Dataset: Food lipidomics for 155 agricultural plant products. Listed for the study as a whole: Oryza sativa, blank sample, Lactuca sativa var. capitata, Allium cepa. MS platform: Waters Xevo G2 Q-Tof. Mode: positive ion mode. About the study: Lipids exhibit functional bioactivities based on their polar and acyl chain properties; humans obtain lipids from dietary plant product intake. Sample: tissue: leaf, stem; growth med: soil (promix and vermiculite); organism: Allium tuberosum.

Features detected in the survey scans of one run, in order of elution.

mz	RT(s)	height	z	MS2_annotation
219.027	14	2.4e3	-
203.055	14	2.2e3	-
118.089	16	3.9e3	-
156.045	16	2.8e3	-
348.981	16	1.2e4	1
382.105	16	2.3e3	-
264.979	17	5.5e3	-
310.967	17	5.0e3	1
233.009	17	4.9e3	-
412.115	17	2.1e3	1
217.034	17	1.9e3	-
374.998	17	3.5e3	-
138.094	18	3.8e3	1
380.953	18	2.9e3	-
131.055	18	9.5e3	-
121.067	18	4.9e3	-
336.979	18	2.4e3	-
113.044	19	8.6e3	1
374.158	19	2.7e3	-
177.043	19	5.3e3	-
344.150	19	4.3e3	1
347.002	19	1.6e3	-
273.012	19	6.5e3	-
161.011	19	3.7e3	1
361.128	19	2.4e3	1
275.008	19	1.7e3	-
129.039	20	1.2e4	1
209.014	20	7.4e3	1
299.027	22	1.3e4	-
145.016	22	3.1e3	-
301.022	22	3.0e3	1
331.118	23	3.5e3	1
331.121	24	2.5e3	-
235.029	25	1.8e3	-
147.031	25	1.8e3	-
325.041	26	2.4e3	-
181.123	27	2.3e3	-
199.133	27	2.0e3	-
181.127	30	1.8e3	-
193.123	33	2.0e4	1
269.201	37	1.4e4	1	C18H24N2 [M+H]+
267.186	39	7.1e3	-
268.192	39	4.3e3	-
274.274	39	2.5e3	-
195.138	46	1.9e3	1
293.211	52	6.2e3	1
275.202	54	2.1e3	-
294.215	56	1.6e3	-
452.320	60	3.8e3	-
309.118	73	2.3e3	-
316.284	75	4.0e3	-
314.267	75	3.5e3	-
149.022	76	4.5e3	1
333.281	76	3.1e3	-
332.278	78	1.3e4	-
518.323	78	2.4e3	-
279.158	78	1.7e3	-
316.283	88	4.6e3	1
318.299	89	2.7e4	1
353.266	89	3.4e3	1
409.272	89	2.2e3	-
280.261	89	2.1e3	-
532.347	89	1.6e3	1
520.338	94	1.1e4	1	LPC 18:2, C26H50NO7P [M+H]+
298.273	96	2.4e3	-
584.419	97	1.8e3	-
478.292	97	2.7e3	-
583.412	97	3.3e3	-
329.160	98	2.2e3	1
403.232	98	3.8e3	-
521.337	101	2.1e3	-
302.304	102	2.6e3	-
545.355	106	2.4e3	-
504.322	107	1.3e4	1
487.296	107	6.5e3	1
545.349	107	2.9e3	-
747.427	109	2.0e3	1
228.233	109	1.8e3	-
742.469	109	3.9e3	1
745.418	111	1.9e3	1
740.455	112	6.5e3	1
618.425	113	1.9e3	-
836.511	113	1.6e3	-
496.338	114	6.0e3	1
344.314	114	9.3e3	1
353.269	116	2.1e3	1
1339.076	116	1.7e3	3
1004.309	116	3.3e3	2
1004.559	116	4.5e3	2
1338.746	116	1.7e3	1
1339.084	117	2.0e3	1
393.277	117	2.3e3	1
1004.058	117	1.7e3	-
375.266	118	3.3e3	1
619.431	121	7.5e3	-
618.426	121	5.3e3	-
620.438	122	2.7e3	-
686.447	123	4.6e3	1
691.404	123	2.2e3	1
754.473	123	4.3e3	1
259.206	125	1.8e3	-
646.459	126	2.0e3	1
771.502	128	1.9e3	-
619.434	128	2.4e3	1
788.511	128	1.9e3	-
787.501	128	1.7e3	-
609.443	129	1.7e3	-
820.524	129	1.6e3	-
566.380	129	1.7e5	1
383.316	129	3.8e3	1
712.464	130	1.9e3	1
599.406	134	5.9e3	-
617.417	134	4.3e3	-
618.422	134	3.2e3	-
315.251	136	5.6e4	1	C18H35O4+
259.191	136	4.8e3	-
301.236	136	4.5e3	-
1142.332	136	2.4e3	3
241.182	138	3.0e3	-
629.452	138	2.2e3	1
726.476	139	1.5e4	-
529.389	139	3.1e3	-
593.276	139	1.8e3	-
728.480	139	1.7e3	-
646.455	140	6.6e3	1
731.433	140	4.8e3	-
772.476	140	2.2e3	-
702.462	141	2.3e3	-
256.263	142	1.1e4	1
738.475	143	3.3e3	1
721.451	143	3.2e3	1
559.399	143	2.7e3	-
826.519	143	2.4e3	1
784.475	145	2.8e3	-
680.484	145	1.7e3	1
1136.997	148	1.4e4	3
638.439	148	3.2e3	-
748.472	151	5.3e3	1
601.422	152	1.4e5	1	C40H57O4+
583.412	152	4.5e4	1
181.122	152	4.0e3	-
678.469	152	3.1e3	-
600.415	153	7.0e4	-
565.402	153	1.4e4	1
599.407	154	8.1e3	-
636.421	154	5.1e3	1
617.418	154	3.4e3	-
828.534	155	9.8e3	1
829.528	155	6.1e3	1
824.548	156	7.4e3	-
786.487	157	1.6e4	1
282.222	158	1.3e4	-
601.421	161	2.4e5	1	C40H57O4+
986.600	161	1.7e3	1
970.604	162	2.6e3	1
1071.560	162	1.7e3	3
968.587	163	2.1e3	-
822.535	164	6.2e3	1
804.535	165	1.0e4	1
762.489	166	4.2e4	1
1146.348	166	2.1e3	-
284.294	168	1.2e4	-
311.236	170	3.2e3	-
567.416	172	1.8e3	-
629.459	172	1.6e3	-
491.348	172	1.6e3	-
1066.231	176	5.2e3	3
824.548	176	8.9e3	1
776.511	176	2.6e3	1
829.506	176	2.0e3	-
823.529	176	1.8e3	-
812.522	176	1.6e3	-
773.517	177	1.5e4	1
611.463	177	1.3e4	-
808.553	177	1.3e4	1
776.501	177	3.1e3	1
806.537	178	1.3e4	1
789.512	178	8.1e3	1
627.459	178	4.1e3	1
811.493	178	3.8e3	-
609.452	178	3.7e3	1
814.515	178	2.9e3	-
434.804	183	2.5e3	2
850.590	185	3.5e3	1
948.623	185	1.8e3	-
391.282	186	5.9e4	1
149.023	186	2.0e4	1
585.427	186	1.3e4	1
279.159	186	1.1e4	1
584.420	186	8.8e3	-
798.581	186	2.2e3	-
167.033	187	9.3e3	1
567.417	187	5.4e3	-
209.079	187	3.2e3	1
790.520	187	3.0e3	-
798.566	187	2.5e3	1
810.572	189	2.4e3	-
371.316	189	3.3e3	1
775.531	189	1.9e3	-
808.553	191	1.1e4	1
